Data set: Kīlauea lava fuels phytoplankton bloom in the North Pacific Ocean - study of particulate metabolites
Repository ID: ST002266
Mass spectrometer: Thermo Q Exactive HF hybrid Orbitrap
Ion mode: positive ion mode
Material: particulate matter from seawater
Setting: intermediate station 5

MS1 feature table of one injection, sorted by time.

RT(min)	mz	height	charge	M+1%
0.68	532.6074	4.8e5	-	-
0.68	762.4445	4.6e5	-	-
0.68	238.8204	4.6e5	-	-
0.68	598.5540	4.4e5	-	-
0.68	728.4774	4.2e5	-	-
0.68	820.4032	4.2e5	-	-
0.68	510.6210	4.1e5	-	-
0.68	102.9706	4.1e5	-	-
0.68	758.4512	3.8e5	-	-
0.68	398.7334	3.8e5	-	-
0.68	656.5123	3.7e5	-	-
0.68	654.5296	3.7e5	-	-
0.68	276.7888	3.6e5	-	-
0.68	398.7082	3.2e5	-	-
0.68	653.5312	3.1e5	-	-
0.68	538.5983	3.0e5	-	-
0.68	580.5805	2.9e5	-	-
0.68	678.5031	2.9e5	-	-
0.68	512.6533	2.8e5	-	-
0.68	786.4361	8.8e5	-	-
0.68	310.7599	8.7e5	-	-
0.68	726.4807	8.0e5	-	-
0.68	219.8912	7.7e5	-	-
0.68	612.5602	7.5e5	-	-
0.68	650.5656	7.2e5	-	-
0.68	250.8397	7.0e5	-	-
0.68	320.7703	6.9e5	-	-
0.68	796.4186	6.6e5	-	-
0.68	393.7155	6.4e5	-	-
0.68	112.8960	6.1e5	-	-
0.68	828.4348	6.1e5	-	-
0.68	202.8561	6.0e5	-	-
0.68	798.4162	6.0e5	-	-
0.68	720.4896	5.9e5	-	-
0.68	680.5021	5.7e5	-	-
0.68	800.4132	5.4e5	-	-
0.68	682.4988	5.4e5	-	-
0.68	598.5981	5.4e5	-	-
0.68	670.5192	5.4e5	-	-
0.68	620.5471	5.3e5	-	-
0.68	496.6436	4.8e5	-	-
0.68	396.7363	4.8e5	-	-
0.68	98.9203	4.7e5	-	-
0.68	568.5802	4.6e5	-	-
0.68	175.9130	4.3e5	-	-
0.68	416.6882	4.1e5	-	-
0.68	338.7779	3.7e5	-	-
0.68	590.5659	3.6e5	-	-
0.68	289.8332	3.5e5	-	-
0.69	712.5181	8.5e5	-	-
0.69	186.8965	8.5e5	-	-
0.69	662.5914	8.4e5	-	-
0.69	246.8522	8.3e5	-	-
0.69	620.5923	8.1e5	-	-
0.69	318.7917	7.9e5	-	-
0.69	606.6298	7.9e5	-	-
0.69	562.6339	7.9e5	-	-
0.69	376.7503	7.6e5	-	-
0.69	504.6753	7.2e5	-	-
0.69	678.5508	7.1e5	-	-
0.69	736.5094	7.1e5	-	-
0.69	183.9448	7.0e5	-	-
0.69	532.6513	7.0e5	-	-
0.69	730.5183	6.8e5	-	-
0.69	241.9994	6.6e5	-	-
0.69	540.6399	6.5e5	-	-
0.69	552.6206	6.5e5	-	-
0.69	664.5888	6.3e5	-	-
0.69	660.5945	6.1e5	-	-
0.69	306.8078	6.0e5	-	-
0.69	656.5568	5.5e5	-	-
0.69	494.6619	5.3e5	-	-
0.69	482.6808	5.2e5	-	-
0.69	225.9258	5.0e5	-	-
0.69	260.8326	4.8e5	-	-
0.69	610.5791	4.8e5	-	-
0.69	202.8739	4.8e5	-	-
0.69	338.7962	4.7e5	-	-
0.69	283.8844	4.1e5	-	-
0.69	436.7042	3.8e5	-	-
0.69	406.7651	3.5e5	-	-
0.69	396.7436	8.9e5	-	-
0.69	602.6358	8.7e5	-	-
0.69	200.8769	8.0e5	-	-
0.69	682.5889	7.7e5	-	-
0.69	484.7214	7.6e5	-	-
0.69	686.5828	7.6e5	-	-
0.69	548.6714	7.4e5	-	-
0.69	516.6559	7.2e5	-	-
0.69	744.5413	6.8e5	-	-
0.69	622.6332	6.6e5	-	-
0.69	524.6876	5.4e5	-	-
0.69	674.6175	4.3e5	-	-
0.69	378.7470	4.0e5	-	-
0.69	227.9229	3.9e5	-	-
0.69	169.9644	3.7e5	-	-
0.70	328.8202	9.0e5	-	-
0.70	406.7724	8.9e5	-	-
0.70	692.6176	8.8e5	-	-
0.70	580.6946	8.0e5	-	-
0.70	396.7897	8.0e5	-	-
0.70	612.6646	7.7e5	-	-
0.70	466.7285	7.5e5	-	-
0.70	632.6622	7.2e5	-	-
0.70	638.6532	6.7e5	-	-
0.70	672.6201	6.3e5	-	-
0.70	552.7090	5.7e5	-	-
0.70	754.5698	5.6e5	-	-
0.70	696.6117	5.5e5	-	-
0.70	410.7666	5.3e5	-	-
0.70	386.7786	5.0e5	-	-
0.70	107.9671	3.6e5	-	-
0.70	268.8643	9.1e5	-	-
0.70	704.6435	8.7e5	-	-
0.70	504.7790	8.4e5	-	-
0.70	350.8108	8.3e5	-	-
0.70	348.8138	8.0e5	-	-
0.70	336.8519	7.9e5	-	-
0.70	622.6932	7.8e5	-	-
0.70	277.0980	7.5e5	-	-
0.70	278.8754	7.3e5	-	-
0.70	234.8937	7.1e5	-	-
0.70	288.9218	7.1e5	-	-
0.70	762.6019	6.9e5	-	-
0.70	566.7318	6.8e5	-	-
0.70	624.6904	6.6e5	-	-
0.70	760.6050	6.6e5	-	-
0.70	290.8551	6.1e5	-	-
0.70	348.8250	5.7e5	-	-
0.70	680.6521	5.6e5	-	-
0.70	522.7361	5.6e5	-	-
0.70	280.8902	5.5e5	-	-
0.70	270.8613	5.5e5	-	-
0.70	508.7732	5.4e5	-	-
0.70	558.7002	5.4e5	-	-
0.70	562.7376	4.9e5	-	-
0.70	346.8628	4.9e5	-	-
0.70	130.0863	4.7e5	-	-
0.70	124.0371	4.6e5	-	-
0.70	250.0507	4.4e5	-	-
0.70	292.8522	4.3e5	-	-
0.70	818.5637	3.7e5	-	-
0.70	285.8815	3.5e5	-	-
0.70	151.0729	3.5e5	-	-
0.71	171.1855	6.8e5	-	-
0.71	232.9079	6.6e5	-	-
0.71	210.9056	6.5e5	-	-
0.71	245.0783	4.1e5	-	-
0.71	165.0886	3.6e5	-	-
0.71	185.1147	3.6e5	-	-
0.71	277.0892	3.5e5	-	-
0.71	290.8663	7.6e5	-	-
0.71	170.0682	5.3e5	-	-
0.71	94.5471	5.2e5	-	-
0.71	406.7837	4.0e5	-	-
0.71	350.8219	3.1e5	-	-
0.72	129.0226	3.0e5	-	-
0.73	193.0529	8.4e5	-	-
0.73	252.1440	6.1e5	-	-
0.73	780.4456	4.2e5	-	-
0.73	652.5629	3.7e5	-	-
0.73	610.5636	3.6e5	-	-
0.73	273.9159	3.4e5	-	-
0.73	434.7085	3.2e5	-	-
0.73	378.7292	3.1e5	-	-
0.73	406.7653	3.1e5	-	-
0.73	654.5602	2.8e5	-	-
0.73	130.0499	2.1e5	-	-
0.73	143.0484	7.9e5	-	-
0.73	412.6964	7.7e5	-	-
0.73	142.0517	6.4e5	-	-
0.73	176.0917	6.4e5	-	-
0.73	112.0508	6.2e5	-	-
0.73	456.7106	5.5e5	-	-
0.73	782.4426	5.0e5	-	-
0.73	436.6879	4.7e5	-	-
0.73	446.6708	4.6e5	-	-
0.73	666.5253	4.2e5	-	-
0.73	494.6466	4.2e5	-	-
0.73	552.6052	3.9e5	-	-
0.73	448.6678	3.8e5	-	-
0.73	408.7807	3.7e5	-	-
0.73	644.5312	3.7e5	-	-
0.73	700.4928	3.6e5	-	-
0.73	506.6277	3.5e5	-	-
0.73	544.6171	3.3e5	-	-
0.73	784.4394	3.2e5	-	-
0.73	328.7560	3.1e5	-	-
0.73	516.6660	3.1e5	-	-
0.73	338.7779	2.8e5	-	-
0.73	450.6650	2.7e5	-	-
0.73	524.6980	2.2e5	-	-
0.74	190.1073	9.1e5	-	-
0.74	291.0686	6.9e5	-	-
0.74	308.7627	6.9e5	-	-
0.74	189.1233	6.3e5	-	-
0.74	604.5728	5.7e5	-	-
0.74	248.8067	4.6e5	-	-
0.74	664.5284	4.3e5	-	-
0.74	148.0968	4.1e5	-	-
